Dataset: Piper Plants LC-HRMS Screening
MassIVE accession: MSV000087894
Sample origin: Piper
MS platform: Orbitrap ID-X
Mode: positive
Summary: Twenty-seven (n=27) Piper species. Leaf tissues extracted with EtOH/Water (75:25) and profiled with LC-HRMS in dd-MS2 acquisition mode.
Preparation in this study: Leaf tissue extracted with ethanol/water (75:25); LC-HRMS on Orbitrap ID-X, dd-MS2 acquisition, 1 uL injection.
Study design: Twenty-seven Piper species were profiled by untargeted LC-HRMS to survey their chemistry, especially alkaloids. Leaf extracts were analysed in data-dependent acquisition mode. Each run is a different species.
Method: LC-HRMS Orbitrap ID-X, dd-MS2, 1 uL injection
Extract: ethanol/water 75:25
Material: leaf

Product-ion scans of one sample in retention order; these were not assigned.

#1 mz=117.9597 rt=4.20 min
M/Z Int.
58.065 100
59.073 60
76.933 3

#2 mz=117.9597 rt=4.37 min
M/Z Int.
58.065 100
59.073 64

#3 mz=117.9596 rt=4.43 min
M/Z Int.
58.065 100
59.073 63
76.933 3

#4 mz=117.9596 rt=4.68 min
M/Z Int.
58.065 100
59.073 64

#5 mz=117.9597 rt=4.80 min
M/Z Int.
58.065 100
59.073 62
76.933 3

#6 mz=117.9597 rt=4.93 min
M/Z Int.
58.065 100
59.073 63
76.933 4

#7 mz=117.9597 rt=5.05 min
M/Z Int.
58.065 100
59.073 65

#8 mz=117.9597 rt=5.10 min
M/Z Int.
58.065 100
59.073 63

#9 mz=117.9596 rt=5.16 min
M/Z Int.
58.065 100
59.073 64

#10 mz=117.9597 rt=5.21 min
M/Z Int.
58.065 100
59.073 63

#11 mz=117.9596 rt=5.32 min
M/Z Int.
58.065 100
59.073 61

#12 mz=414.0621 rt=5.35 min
M/Z Int.
131.050 100
334.108 17
204.065 15
289.087 14
103.055 14
158.059 13
171.043 5
187.038 3

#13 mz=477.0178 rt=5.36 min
M/Z Int.
269.952 100
287.963 33
225.009 32
131.049 25
191.003 17
208.006 15
224.001 11
321.044 10
206.999 9
205.990 9
178.981 8
179.988 7
222.991 7
102.890 6
276.212 6

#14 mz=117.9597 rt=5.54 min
M/Z Int.
58.065 100
59.073 64

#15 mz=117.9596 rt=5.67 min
M/Z Int.
58.065 100
59.073 64

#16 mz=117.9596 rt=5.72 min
M/Z Int.
58.065 100
59.073 66

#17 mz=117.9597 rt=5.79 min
M/Z Int.
58.065 100
59.073 65

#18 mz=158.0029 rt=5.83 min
M/Z Int.
78.997 100
97.007 62
74.937 43
75.935 29
106.992 21
92.948 20
93.946 14
60.986 11
57.070 7
115.963 5
53.939 5
58.065 4
60.058 4

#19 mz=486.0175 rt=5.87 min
M/Z Int.
269.952 100
287.963 26
225.009 26
131.049 16
191.003 12
208.006 11
179.987 9
293.050 9
206.998 8
205.990 8
321.045 8
224.001 8
178.979 6
222.993 5
203.987 4
230.998 3
193.966 3
203.003 3

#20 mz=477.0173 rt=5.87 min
M/Z Int.
269.952 100
287.963 30
225.008 28
131.049 25
208.005 14
191.002 13
293.050 10
179.987 9
224.001 9
206.998 9
321.045 9
178.979 8
205.990 8
203.002 4
222.993 4
203.987 3
168.011 3

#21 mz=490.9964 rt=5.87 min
M/Z Int.
269.953 100
321.046 44
225.009 32
287.963 27
220.007 27
266.039 27
131.049 23
269.028 19
293.051 16
236.002 13
191.003 13
208.006 11
245.986 10
205.990 10
224.001 10
206.998 10
189.996 9
179.987 9
178.979 8
370.039 8
388.051 7
192.011 6
212.002 6
190.980 5
222.993 5
218.012 5
208.991 4
203.987 4
203.003 3
204.982 3
263.997 3
339.055 3
326.049 3

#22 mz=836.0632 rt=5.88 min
M/Z Int.
131.049 100
445.999 41
338.047 38
464.009 34
269.952 12
321.045 11
160.076 10
136.076 9
418.005 9
427.988 8
367.051 8
399.993 6
340.062 6
287.963 5
366.042 5

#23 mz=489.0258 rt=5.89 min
M/Z Int.
218.011 100
267.032 70
131.049 51
243.990 39
234.006 38
188.001 31
386.054 27
368.042 26
210.006 21
188.985 17
190.016 16
324.052 13
280.012 12
206.995 11
262.001 10
132.053 9
191.995 9
250.001 8
267.957 8
179.001 6
296.059 6
294.043 6
216.980 4
350.032 4
269.048 4
298.021 4
223.014 4
238.000 3
285.967 3
319.048 3
206.011 3
181.017 3
338.047 3
220.001 3
271.950 3

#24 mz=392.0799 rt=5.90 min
M/Z Int.
132.053 100
131.049 100
103.054 17
104.058 13
133.055 11
134.058 5

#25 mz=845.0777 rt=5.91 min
M/Z Int.
131.049 100
392.062 35
436.045 21
248.107 19
266.118 18
136.075 15
374.049 12
510.098 11
346.055 11
176.219 8
437.045 8
706.696 7
111.019 5
107.956 4

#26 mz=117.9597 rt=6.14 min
M/Z Int.
58.065 100
59.073 62

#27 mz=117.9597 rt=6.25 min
M/Z Int.
58.065 100
59.073 64

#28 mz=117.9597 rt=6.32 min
M/Z Int.
58.065 100
59.073 65

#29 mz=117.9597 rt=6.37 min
M/Z Int.
58.065 100
59.073 64

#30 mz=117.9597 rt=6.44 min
M/Z Int.
58.065 100
59.073 64

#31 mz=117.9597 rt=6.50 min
M/Z Int.
58.065 100
59.073 61

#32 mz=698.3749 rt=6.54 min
M/Z Int.
291.203 100
536.335 65
137.063 49
273.192 45
303.166 35
518.324 28
427.260 22
365.242 16
285.155 16
81.071 15
85.030 13
175.079 11
302.181 11
409.243 10
341.181 9
445.268 8
97.030 8
359.191 8
501.294 8
149.098 8
644.355 7
444.278 7
123.083 6
161.062 6
147.046 6
377.204 6
347.226 6
315.167 6
426.718 5
81.067 5
121.103 5
97.127 5
91.041 5

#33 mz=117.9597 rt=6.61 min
M/Z Int.
58.065 100
59.073 62

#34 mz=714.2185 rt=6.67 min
M/Z Int.
427.149 100
409.138 31
469.160 19
311.100 15
379.127 12
511.171 7
318.008 6
264.085 5
283.104 5
325.116 4
426.144 4
215.975 4
316.029 3
427.079 3
349.116 3
324.108 3
361.026 3

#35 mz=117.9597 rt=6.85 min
M/Z Int.
58.065 100
59.073 63

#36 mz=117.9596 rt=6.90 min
M/Z Int.
58.065 100
59.073 63

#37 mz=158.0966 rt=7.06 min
M/Z Int.
78.997 100
97.007 63
158.097 43
74.937 41
75.935 25
106.992 20
93.946 18
92.948 16
60.986 10
53.939 6
57.070 6
125.003 4
57.935 4
67.054 4
58.065 4
115.965 4

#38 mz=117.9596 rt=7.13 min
M/Z Int.
58.065 100
59.073 64

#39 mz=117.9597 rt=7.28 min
M/Z Int.
58.065 100
59.073 64

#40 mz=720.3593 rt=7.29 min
M/Z Int.
558.316 100
432.211 25
512.274 22
720.369 13
594.265 13
260.096 10
540.302 9
577.524 6
466.266 5
484.272 4
259.046 4
183.049 4
95.087 3
